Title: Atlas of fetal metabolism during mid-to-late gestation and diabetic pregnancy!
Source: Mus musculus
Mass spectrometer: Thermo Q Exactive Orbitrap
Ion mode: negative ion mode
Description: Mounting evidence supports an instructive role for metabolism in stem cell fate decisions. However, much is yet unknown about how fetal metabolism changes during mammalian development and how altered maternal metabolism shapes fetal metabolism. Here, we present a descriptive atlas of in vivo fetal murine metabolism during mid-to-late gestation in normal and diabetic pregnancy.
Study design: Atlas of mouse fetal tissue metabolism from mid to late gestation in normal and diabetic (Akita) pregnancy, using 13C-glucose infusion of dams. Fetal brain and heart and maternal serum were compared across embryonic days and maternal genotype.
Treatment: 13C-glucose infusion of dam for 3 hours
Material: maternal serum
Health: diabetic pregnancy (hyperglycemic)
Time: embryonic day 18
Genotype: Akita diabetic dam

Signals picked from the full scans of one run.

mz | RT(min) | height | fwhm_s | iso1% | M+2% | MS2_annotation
112.050 | 3.96 | 7.2e5 | 28 | 4 | - |
103.038 | 4.01 | 3.4e7 | 41 | 5 | 1 |
92.033 | 4.01 | 4.0e6 | 9 | - | - |
90.026 | 4.01 | 1.6e6 | 9 | - | - |
164.070 | 4.06 | 7.9e6 | 25 | 9 | 1 |
181.049 | 4.06 | 4.0e6 | 31 | 9 | - |
160.060 | 4.12 | 6.4e5 | 42 | - | - |
166.053 | 4.17 | 3.1e6 | 61 | - | - |
89.044 | 4.22 | 7.0e5 | 12 | 12 | 102 |
245.077 | 4.22 | 6.4e5 | 32 | - | - |
92.033 | 4.27 | 4.4e7 | 9 | 0 | 1 |
187.040 | 4.27 | 2.1e6 | 26 | - | - |
89.031 | 4.27 | 1.7e6 | 29 | 9 | 45 |
190.050 | 4.27 | 1.4e6 | 26 | 16 | 9 |
135.065 | 4.27 | 1.4e6 | 29 | 6 | - |
89.000 | 4.27 | 1.3e6 | 9 | - | - |
89.026 | 4.27 | 8.3e5 | 26 | 5 | 91 |
89.023 | 4.32 | 1.2e8 | 23 | 0 | 11 |
90.026 | 4.32 | 2.0e7 | 29 | 1 | 3 |
89.014 | 4.38 | 1.6e6 | 26 | 4 | 14 |
89.000 | 4.38 | 9.7e5 | 32 | - | - |
91.038 | 4.38 | 8.9e5 | 26 | - | - |
89.025 | 4.38 | 7.8e5 | 25 | 5 | 98 |
92.033 | 4.49 | 3.4e7 | 13 | - | - |
130.086 | 4.54 | 1.7e7 | 39 | 6 | - |
193.070 | 4.54 | 2.2e6 | 23 | 6 | - |
92.033 | 4.60 | 1.9e7 | 23 | - | - |
152.001 | 4.60 | 1.1e6 | 20 | 3 | 4 |
116.034 | 4.60 | 8.2e5 | 26 | 6 | 2 |
103.013 | 4.71 | 1.4e6 | 23 | 6 | - |
128.034 | 4.71 | 1.3e6 | 35 | 13 | 10 |
146.964 | 4.81 | 2.6e6 | 13 | - | - |
178.070 | 4.92 | 7.2e5 | 25 | 7 | - |
155.008 | 4.92 | 6.5e5 | 25 | - | - |
116.070 | 4.92 | 6.3e5 | 25 | 5 | - |
148.042 | 4.97 | 3.7e6 | 22 | 4 | 4 |
187.071 | 4.97 | 1.7e6 | 25 | 23 | 20 |
146.044 | 5.08 | 1.7e6 | 19 | 6 | 1 |
203.081 | 5.13 | 6.7e6 | 25 | 11 | - |
373.001 | 5.18 | 6.8e5 | 12 | 10 | - |
124.990 | 5.23 | 4.8e6 | 25 | 2 | 4 |
221.065 | 5.23 | 7.8e5 | 25 | - | - |
325.035 | 5.33 | 1.8e6 | 19 | 9 | 4 |
199.036 | 5.38 | 7.4e7 | 28 | 5 | 1 |
399.081 | 5.38 | 3.1e7 | 22 | 12 | 3 |
407.066 | 5.38 | 9.5e5 | 22 | 11 | 6 |
621.106 | 5.38 | 8.7e5 | 22 | 19 | 5 |
163.060 | 5.44 | 4.5e6 | 28 | 6 | 1 |
421.063 | 5.44 | 9.5e5 | 31 | 11 | 3 |
199.066 | 5.44 | 6.6e5 | 28 | 5 | - |
391.063 | 5.49 | 3.1e6 | 25 | 15 | 6 |
94.979 | 5.54 | 2.4e6 | 224 | - | - |
191.018 | 5.60 | 8.6e6 | 31 | 9 | 2 |
129.018 | 5.60 | 3.5e6 | 28 | 8 | 2 |
116.070 | 5.64 | 8.8e6 | 22 | 5 | - |
443.105 | 5.64 | 1.3e6 | 19 | 16 | 4 |
243.061 | 5.69 | 1.9e6 | 28 | 10 | 2 | Pseudouridine, C9H12N2O6 [M-H]-
373.001 | 5.75 | 7.3e5 | 31 | 11 | 5 |
166.053 | 5.80 | 2.5e6 | 59 | - | - |
179.055 | 5.90 | 9.2e5 | 25 | 7 | - |
114.054 | 5.96 | 4.0e6 | 22 | 8 | 2 |
131.045 | 6.06 | 1.1e6 | 22 | 5 | - |
88.039 | 6.06 | 8.6e5 | 22 | 3 | - |
180.065 | 6.11 | 6.6e6 | 19 | 10 | - |
383.121 | 6.11 | 8.2e5 | 16 | 18 | - | Tyrosine, C9H11NO3 [2M+Na-2H]-
135.028 | 6.27 | 4.8e6 | 45 | 12 | 3 |
173.092 | 6.38 | 2.2e6 | 20 | 7 | - |
166.053 | 6.44 | 2.1e6 | 26 | - | - |
96.968 | 6.60 | 3.7e6 | 10 | - | - |
335.048 | 6.60 | 2.5e6 | 16 | 10 | - | C10H7N8O6-
167.019 | 6.66 | 1.4e7 | 19 | 6 | 1 |
246.946 | 6.66 | 1.8e6 | 16 | 6 | 96 |
80.915 | 6.66 | 1.2e6 | 13 | - | - |
293.053 | 6.71 | 1.7e6 | 16 | 27 | 32 |
337.002 | 6.71 | 1.2e6 | 13 | 24 | 90 |
98.965 | 6.76 | 8.1e6 | 13 | - | - |
260.997 | 6.76 | 1.0e6 | 16 | 14 | 102 |
217.047 | 6.82 | 5.9e6 | 15 | 13 | 6 |
208.933 | 6.82 | 2.3e6 | 15 | - | - |
223.067 | 6.82 | 1.6e6 | 18 | - | - |
210.930 | 6.82 | 9.1e5 | 15 | - | - |
280.102 | 6.86 | 3.6e6 | 15 | - | - |
78.917 | 6.86 | 2.9e6 | 24 | - | - |
286.123 | 6.86 | 2.5e6 | 15 | 5 | - |
236.961 | 6.86 | 2.3e6 | 18 | 4 | 98 |
281.106 | 6.86 | 1.3e6 | 15 | - | - |
245.042 | 6.86 | 1.2e6 | 18 | 21 | 35 |
129.018 | 6.86 | 1.1e6 | 25 | - | - |
282.109 | 6.86 | 1.0e6 | 15 | - | - |
283.113 | 6.86 | 8.2e5 | 15 | - | - |
250.092 | 6.86 | 7.2e5 | 15 | - | - |
96.968 | 6.91 | 2.9e7 | 21 | 1 | 37 |
157.035 | 6.91 | 2.6e7 | 18 | 4 | 1 |
193.012 | 6.91 | 5.9e6 | 18 | 4 | 35 |
308.097 | 6.91 | 2.5e6 | 15 | 16 | - |
246.056 | 6.91 | 1.4e6 | 31 | 7 | 48 |
226.995 | 6.91 | 8.8e5 | 37 | 10 | 37 |
92.926 | 6.91 | 7.3e5 | 34 | - | - |
114.029 | 6.91 | 7.3e5 | 18 | - | - |
215.031 | 6.96 | 8.0e7 | 39 | - | - |
217.029 | 6.96 | 2.6e7 | 39 | - | - |
218.041 | 6.96 | 1.7e7 | 39 | - | - |
118.049 | 6.96 | 1.6e7 | 18 | 4 | - |
219.044 | 6.96 | 5.0e6 | 43 | - | - |
258.981 | 6.96 | 4.7e6 | 28 | - | - |
260.979 | 6.96 | 4.6e6 | 25 | 31 | 25 |
221.042 | 6.96 | 1.7e6 | 39 | - | - |
261.991 | 6.96 | 9.9e5 | 25 | - | - |
203.066 | 6.96 | 9.6e5 | 15 | 7 | - |
265.001 | 7.01 | 3.4e6 | 21 | - | - |
266.999 | 7.01 | 3.2e6 | 21 | - | - |
259.984 | 7.01 | 1.5e6 | 25 | - | - |
260.987 | 7.01 | 1.1e6 | 21 | - | - |
263.989 | 7.01 | 1.0e6 | 25 | 23 | - |
195.049 | 7.07 | 6.1e7 | 18 | - | - |
196.053 | 7.07 | 1.7e7 | 18 | - | - |
197.056 | 7.07 | 1.4e7 | 18 | - | - |
198.060 | 7.07 | 1.2e7 | 18 | - | - |
201.070 | 7.07 | 6.3e6 | 18 | - | - |
381.070 | 7.07 | 3.2e6 | 18 | 11 | - |
199.063 | 7.07 | 3.2e6 | 18 | - | - |
200.066 | 7.07 | 2.0e6 | 18 | - | - |
383.098 | 7.07 | 1.8e6 | 16 | - | - |
389.118 | 7.07 | 1.7e6 | 16 | 28 | 24 |
384.101 | 7.07 | 1.1e6 | 16 | - | - |
403.052 | 7.07 | 7.6e5 | 18 | - | - |
154.061 | 7.12 | 8.7e6 | 22 | 6 | - |
165.039 | 7.12 | 4.1e6 | 22 | 7 | - |
190.031 | 7.12 | 1.9e6 | 16 | - | - |
385.104 | 7.12 | 1.1e6 | 16 | - | - |
386.108 | 7.12 | 1.1e6 | 16 | - | - |
89.023 | 7.17 | 6.6e6 | 16 | - | - |
218.032 | 7.22 | 8.1e6 | 39 | - | - |
219.035 | 7.22 | 6.5e6 | 43 | - | - |
220.048 | 7.22 | 6.1e6 | 40 | - | - |
214.998 | 7.22 | 6.6e5 | 39 | - | - |
181.964 | 7.22 | 6.2e5 | 12 | - | - |
221.051 | 7.27 | 5.6e7 | 37 | - | - |
216.035 | 7.27 | 2.6e7 | 39 | - | - |
217.038 | 7.27 | 2.0e7 | 37 | - | - |
223.049 | 7.27 | 1.9e7 | 37 | - | - |
220.039 | 7.27 | 5.4e6 | 39 | - | - |
101.023 | 7.27 | 3.5e6 | 15 | - | - |
130.049 | 7.27 | 2.2e6 | 18 | 4 | - |
222.045 | 7.27 | 1.9e6 | 37 | - | - |
88.039 | 7.32 | 7.1e6 | 15 | 9 | 5 |
130.060 | 7.32 | 3.8e6 | 21 | 4 | - |
310.124 | 7.32 | 1.6e6 | 18 | - | - |
91.049 | 7.32 | 1.2e6 | 15 | - | - |
316.144 | 7.32 | 1.1e6 | 18 | 5 | - |
123.990 | 7.32 | 8.9e5 | 12 | - | - |
313.134 | 7.32 | 6.9e5 | 21 | 28 | - |
181.061 | 7.37 | 2.5e6 | 30 | - | - |
105.036 | 7.37 | 2.4e6 | 34 | - | - |
74.022 | 7.37 | 2.2e6 | 34 | - | - |
161.044 | 7.37 | 2.0e6 | 34 | - | - |
115.029 | 7.37 | 1.3e6 | 34 | - | - |
91.029 | 7.37 | 1.2e6 | 31 | - | - |
102.026 | 7.37 | 1.2e6 | 34 | - | - |
123.990 | 7.37 | 1.2e6 | 9 | - | - |
362.128 | 7.37 | 1.0e6 | 27 | - | - |
162.047 | 7.37 | 7.3e5 | 34 | - | - |
183.068 | 7.37 | 6.5e5 | 27 | - | - |
116.033 | 7.37 | 6.3e5 | 34 | - | - |
179.054 | 7.42 | 9.9e6 | 30 | - | - |
89.023 | 7.42 | 8.3e6 | 24 | - | - |
185.075 | 7.42 | 8.1e6 | 27 | - | - |
92.033 | 7.42 | 6.2e6 | 34 | - | - |
249.021 | 7.42 | 4.7e6 | 18 | 3 | 10 |
113.023 | 7.42 | 4.5e6 | 34 | - | - |
101.023 | 7.42 | 3.7e6 | 19 | - | - |
118.039 | 7.42 | 3.6e6 | 34 | - | - |
180.058 | 7.42 | 3.4e6 | 30 | - | - |
119.033 | 7.42 | 3.3e6 | 34 | - | - |
71.012 | 7.42 | 2.7e6 | 34 | - | - |
365.138 | 7.42 | 2.5e6 | 27 | 38 | 29 |
182.065 | 7.42 | 2.3e6 | 27 | - | - |
167.064 | 7.42 | 1.8e6 | 34 | - | - |
114.026 | 7.42 | 1.6e6 | 34 | - | - |
124.020 | 7.42 | 1.6e6 | 24 | 11 | - |
90.026 | 7.42 | 1.5e6 | 34 | - | - |
359.118 | 7.42 | 1.5e6 | 27 | - | - |
123.970 | 7.42 | 1.2e6 | 22 | - | - |
149.053 | 7.42 | 1.1e6 | 30 | - | - |
124.001 | 7.42 | 1.1e6 | 24 | - | - |
361.124 | 7.42 | 1.0e6 | 27 | - | - |
360.121 | 7.42 | 1.0e6 | 27 | - | - |
125.005 | 7.42 | 9.6e5 | 21 | - | - |
371.158 | 7.42 | 9.0e5 | 27 | - | - |
184.071 | 7.42 | 8.3e5 | 34 | - | - |
79.955 | 7.42 | 8.2e5 | 19 | - | - |
131.033 | 7.42 | 8.2e5 | 34 | - | - |
309.086 | 7.42 | 6.6e5 | 21 | - | - |
124.006 | 7.47 | 1.4e8 | 21 | 2 | 5 |
304.069 | 7.47 | 7.5e6 | 21 | - | - |
310.089 | 7.47 | 5.9e6 | 21 | 3 | 4 |
305.073 | 7.47 | 2.8e6 | 21 | - | - |
306.076 | 7.47 | 2.2e6 | 24 | - | - |
123.047 | 7.47 | 2.2e6 | 30 | - | - |
307.079 | 7.47 | 1.8e6 | 21 | 28 | 4 |
143.033 | 7.47 | 1.5e6 | 34 | - | - |
120.037 | 7.47 | 1.0e6 | 34 | - | - |
271.003 | 7.53 | 1.5e6 | 28 | 5 | 9 |
124.043 | 7.53 | 1.1e6 | 18 | - | - |
368.106 | 7.53 | 1.1e6 | 40 | - | - |
123.968 | 7.53 | 6.6e5 | 12 | - | - |
145.060 | 7.57 | 7.1e7 | 21 | - | - |
146.064 | 7.57 | 1.5e7 | 18 | - | - |
175.023 | 7.57 | 1.4e7 | 18 | 8 | 2 |
147.067 | 7.57 | 1.2e7 | 18 | - | - |
325.124 | 7.57 | 1.1e7 | 18 | - | - |
331.144 | 7.57 | 9.0e6 | 18 | 23 | 17 |
326.127 | 7.57 | 6.4e6 | 18 | - | - |
327.130 | 7.57 | 5.8e6 | 18 | - | - |
328.134 | 7.57 | 4.7e6 | 18 | - | - |
174.015 | 7.57 | 4.6e6 | 21 | 10 | 2 |
148.070 | 7.57 | 4.5e6 | 18 | 10 | 3 |
373.123 | 7.57 | 2.9e6 | 40 | 32 | 27 |
329.137 | 7.57 | 2.2e6 | 18 | - | - |
367.103 | 7.57 | 1.8e6 | 40 | - | - |
330.140 | 7.57 | 1.7e6 | 18 | - | - |
127.050 | 7.57 | 1.7e6 | 21 | - | - |
370.113 | 7.57 | 1.2e6 | 40 | - | - |
369.109 | 7.57 | 1.1e6 | 40 | - | - |
292.057 | 7.57 | 1.1e6 | 18 | 24 | 21 |
379.144 | 7.57 | 9.8e5 | 40 | - | - |
128.034 | 7.57 | 8.9e5 | 21 | - | - |
165.018 | 7.57 | 6.8e5 | 45 | - | - |
334.154 | 7.57 | 6.4e5 | 18 | - | - |
376.133 | 7.57 | 6.2e5 | 40 | 27 | - |
131.045 | 7.62 | 9.0e6 | 15 | 4 | - |
94.979 | 7.62 | 2.2e6 | 42 | - | - |
311.108 | 7.62 | 1.6e6 | 15 | - | - |
317.128 | 7.62 | 1.1e6 | 15 | - | - |
313.112 | 7.62 | 8.6e5 | 15 | - | - |
113.034 | 7.62 | 6.6e5 | 15 | - | - |
312.112 | 7.62 | 6.3e5 | 15 | - | - |
132.029 | 7.68 | 5.6e6 | 15 | 4 | - |
383.098 | 7.68 | 1.1e6 | 15 | - | - |
389.118 | 7.68 | 8.4e5 | 15 | - | - |
147.028 | 7.68 | 6.3e5 | 70 | - | - |
215.066 | 7.73 | 8.8e6 | 12 | 8 | 1 |
286.059 | 7.73 | 4.4e6 | 15 | - | - |
247.092 | 7.73 | 3.6e6 | 12 | 9 | - |
245.011 | 7.73 | 3.5e6 | 15 | 8 | 4 |
292.079 | 7.73 | 2.7e6 | 12 | - | - |
275.022 | 7.73 | 2.1e6 | 15 | 12 | - |
287.062 | 7.73 | 1.5e6 | 15 | - | - |
263.008 | 7.73 | 1.5e6 | 15 | - | - |
288.066 | 7.73 | 1.2e6 | 15 | - | - |
289.069 | 7.73 | 9.5e5 | 15 | 30 | - |
324.092 | 7.73 | 6.5e5 | 12 | - | - |
475.097 | 7.78 | 7.2e5 | 14 | 30 | - |
188.055 | 7.78 | 6.2e5 | 18 | 23 | 23 |
509.091 | 7.83 | 1.5e6 | 14 | 49 | - |
515.111 | 7.83 | 1.1e6 | 14 | - | - |
329.098 | 7.87 | 1.7e6 | 18 | - | - |
824.083 | 7.87 | 9.4e5 | 12 | 29 | 20 |
329.029 | 7.92 | 3.5e8 | 18 | 10 | 2 |
164.010 | 7.92 | 2.3e8 | 15 | 11 | - |
659.065 | 7.92 | 2.0e7 | 12 | 22 | 6 |
721.065 | 7.92 | 1.5e7 | 12 | 27 | 8 |
494.047 | 7.92 | 8.7e6 | 12 | 33 | - |
333.021 | 7.92 | 6.8e6 | 18 | 11 | - |
166.006 | 7.92 | 5.1e6 | 12 | 11 | - |
989.101 | 7.92 | 1.9e6 | 15 | 34 | - |
659.566 | 7.92 | 1.8e6 | 15 | - | - |
434.071 | 7.92 | 1.5e6 | 15 | 16 | - |
164.509 | 7.92 | 1.3e6 | 18 | - | - |
290.950 | 7.92 | 1.3e6 | 21 | 12 | - |
165.008 | 7.92 | 1.2e6 | 18 | 21 | - |
291.139 | 7.92 | 1.1e6 | 18 | 12 | - |
621.118 | 7.92 | 1.1e6 | 15 | 34 | - |
291.095 | 7.92 | 1.0e6 | 21 | 14 | - |
73.231 | 7.92 | 9.3e5 | 12 | - | - |
82.257 | 7.92 | 8.6e5 | 18 | - | - |
291.218 | 7.92 | 8.3e5 | 33 | - | - |
663.057 | 7.92 | 8.1e5 | 12 | - | - |
351.010 | 7.92 | 7.7e5 | 18 | - | - |
80.120 | 7.92 | 7.1e5 | 12 | - | - |
725.058 | 7.92 | 7.0e5 | 12 | - | - |
329.531 | 7.92 | 6.5e5 | 12 | - | - |
337.018 | 7.92 | 6.4e5 | 18 | - | - |
291.082 | 7.97 | 2.0e8 | 21 | 11 | 2 |
643.087 | 7.97 | 1.5e7 | 15 | 36 | 18 |
486.058 | 7.97 | 4.2e6 | 12 | 49 | - |
651.076 | 7.97 | 2.0e6 | 12 | 62 | - |
328.965 | 7.97 | 2.0e6 | 18 | 11 | - |
973.124 | 7.97 | 1.5e6 | 12 | 46 | 32 |
104.034 | 7.97 | 1.4e6 | 18 | - | - |
329.184 | 7.97 | 1.4e6 | 21 | - | - |
164.064 | 7.97 | 1.4e6 | 24 | - | - |
145.036 | 7.97 | 1.4e6 | 18 | - | - |
643.588 | 7.97 | 7.8e5 | 12 | - | - |
329.002 | 7.97 | 7.4e5 | 18 | - | - |
71.455 | 7.97 | 7.2e5 | 15 | - | - |
156.021 | 8.02 | 7.6e7 | 15 | 18 | - |
157.020 | 8.02 | 9.6e6 | 15 | 10 | - |
497.042 | 8.02 | 1.8e6 | 15 | 13 | - |
705.088 | 8.02 | 1.7e6 | 15 | 35 | 19 |
478.069 | 8.02 | 1.4e6 | 12 | 57 | - |
312.992 | 8.02 | 1.3e6 | 25 | 24 | - |
496.042 | 8.02 | 8.9e5 | 21 | - | - |
312.905 | 8.02 | 8.8e5 | 18 | 20 | 13 |
957.146 | 8.02 | 6.8e5 | 12 | 60 | 70 |
329.087 | 8.02 | 6.8e5 | 21 | - | - |
635.098 | 8.02 | 6.8e5 | 15 | 78 | - |
248.017 | 8.02 | 6.7e5 | 12 | - | - |
291.131 | 8.02 | 6.3e5 | 18 | - | - |
313.051 | 8.07 | 1.8e8 | 15 | 23 | 13 |
627.110 | 8.07 | 7.9e6 | 12 | 47 | 35 |
495.039 | 8.07 | 8.5e5 | 12 | - | - |
174.087 | 8.18 | 3.4e6 | 16 | - | - |
174.039 | 8.18 | 2.1e6 | 12 | 8 | - |
131.081 | 8.18 | 1.1e6 | 16 | 14 | - |
175.090 | 8.18 | 8.7e5 | 16 | - | - |
315.040 | 8.22 | 1.1e7 | 15 | 11 | 2 |
343.993 | 8.22 | 4.4e6 | 16 | 12 | - |
147.028 | 8.22 | 1.9e6 | 9 | - | - |
352.995 | 8.28 | 2.6e6 | 16 | - | - |
354.992 | 8.28 | 1.5e6 | 16 | 21 | 63 |
159.028 | 8.28 | 6.3e5 | 15 | 6 | - |
175.993 | 8.28 | 6.2e5 | 16 | 11 | - |
351.996 | 8.33 | 1.7e6 | 16 | - | - |
353.994 | 8.33 | 7.1e5 | 16 | - | - |
171.005 | 8.38 | 1.4e6 | 16 | 4 | - |
347.999 | 8.44 | 3.2e6 | 16 | - | - |
233.077 | 8.44 | 1.5e6 | 22 | 8 | - |
215.066 | 8.44 | 7.0e5 | 22 | 8 | - |
173.495 | 8.44 | 6.6e5 | 16 | 37 | - |
172.996 | 8.44 | 6.6e5 | 16 | 9 | - |
191.018 | 8.49 | 8.4e6 | 29 | 10 | 2 |
209.029 | 8.49 | 3.7e6 | 26 | 8 | 2 |
129.018 | 8.49 | 3.5e6 | 29 | 8 | 3 |
347.001 | 8.49 | 3.0e6 | 16 | - | - |
401.055 | 8.49 | 1.5e6 | 19 | 18 | 9 |
419.066 | 8.49 | 1.1e6 | 19 | 18 | 9 |
348.996 | 8.49 | 1.0e6 | 16 | 14 | 15 |
383.045 | 8.49 | 8.8e5 | 19 | 18 | 9 |
239.015 | 8.54 | 3.4e6 | 16 | 6 | 8 |
147.028 | 8.60 | 6.5e6 | 29 | 10 | 4 |
117.018 | 8.65 | 1.3e6 | 16 | 13 | 7 |
427.963 | 8.65 | 9.2e5 | 64 | - | - |
353.147 | 8.65 | 7.7e5 | 26 | - | - |
94.979 | 8.76 | 2.1e6 | 174 | - | - |
140.010 | 8.82 | 7.9e5 | 17 | - | - |
160.023 | 8.82 | 7.3e5 | 17 | - | - |
145.013 | 8.88 | 5.8e6 | 17 | - | - |
96.968 | 8.88 | 2.8e6 | 14 | - | - |
101.023 | 8.88 | 1.3e6 | 17 | - | - |
146.016 | 8.88 | 1.3e6 | 14 | - | - |
193.034 | 8.88 | 8.6e5 | 20 | 19 | 14 |
147.019 | 8.88 | 8.0e5 | 14 | - | - |
254.912 | 8.93 | 7.2e5 | 38 | - | - |
78.957 | 8.99 | 3.0e6 | 10 | - | - |
96.968 | 9.04 | 4.8e7 | 16 | 0 | 1 |
194.945 | 9.04 | 3.6e7 | 16 | 0 | 1 |
292.922 | 9.04 | 2.0e7 | 16 | 0 | 2 |
176.934 | 9.04 | 8.3e6 | 16 | - | - |
390.898 | 9.04 | 4.4e6 | 16 | - | - |
512.820 | 9.04 | 2.5e6 | 16 | 5 | 5 |
610.797 | 9.04 | 1.4e6 | 16 | 7 | 6 |
488.875 | 9.04 | 1.2e6 | 16 | - | - |
414.844 | 9.04 | 7.0e5 | 16 | 5 | - |
103.002 | 9.04 | 6.6e5 | 16 | 10 | - |
136.022 | 9.09 | 7.7e5 | 19 | - | - |
179.054 | 9.15 | 2.0e6 | 16 | 7 | - |
412.880 | 9.15 | 7.9e5 | 29 | - | - |
190.034 | 9.20 | 4.1e6 | 16 | 6 | - |
288.011 | 9.20 | 7.6e5 | 16 | 7 | - |
261.006 | 9.20 | 6.8e5 | 23 | 9 | 4 |
133.012 | 9.25 | 4.5e7 | 13 | - | - |
134.016 | 9.25 | 1.1e7 | 16 | 3 | - |
135.019 | 9.25 | 6.1e6 | 16 | - | - |
136.023 | 9.25 | 4.2e6 | 13 | 16 | - |
115.002 | 9.25 | 3.2e6 | 13 | - | - |
135.028 | 9.52 | 9.3e6 | 19 | 7 | 1 |
207.013 | 9.52 | 6.1e6 | 16 | 8 | 2 |
411.028 | 9.52 | 7.1e5 | 38 | 21 | 11 |
315.040 | 9.57 | 2.5e6 | 28 | 11 | 2 |
156.021 | 9.57 | 1.5e6 | 25 | - | - |
314.053 | 9.57 | 1.2e6 | 31 | 9 | 6 |
425.079 | 9.62 | 1.0e6 | 12 | - | - |
390.062 | 9.67 | 7.3e5 | 38 | - | - |
329.029 | 9.72 | 4.7e6 | 21 | 9 | - |
291.032 | 9.72 | 4.2e6 | 15 | 23 | - |
353.009 | 9.72 | 3.6e6 | 15 | 10 | - |
427.963 | 9.72 | 3.4e6 | 25 | - | - |
164.010 | 9.72 | 3.2e6 | 18 | 14 | - |
123.543 | 9.72 | 2.3e6 | 9 | - | - |
176.000 | 9.72 | 1.4e6 | 12 | - | - |
621.118 | 9.72 | 1.4e6 | 18 | 23 | - |
627.088 | 9.72 | 1.3e6 | 15 | 34 | 14 |
145.056 | 9.72 | 1.1e6 | 18 | - | - |
145.019 | 9.72 | 7.6e5 | 12 | - | - |
291.128 | 9.72 | 6.7e5 | 18 | - | - |
291.154 | 9.72 | 6.5e5 | 24 | - | - |
291.082 | 9.77 | 1.1e9 | 15 | 11 | 2 |
145.036 | 9.77 | 1.5e8 | 9 | 1 | - |
583.171 | 9.77 | 5.0e7 | 15 | 22 | 6 | C20H31N4O16-
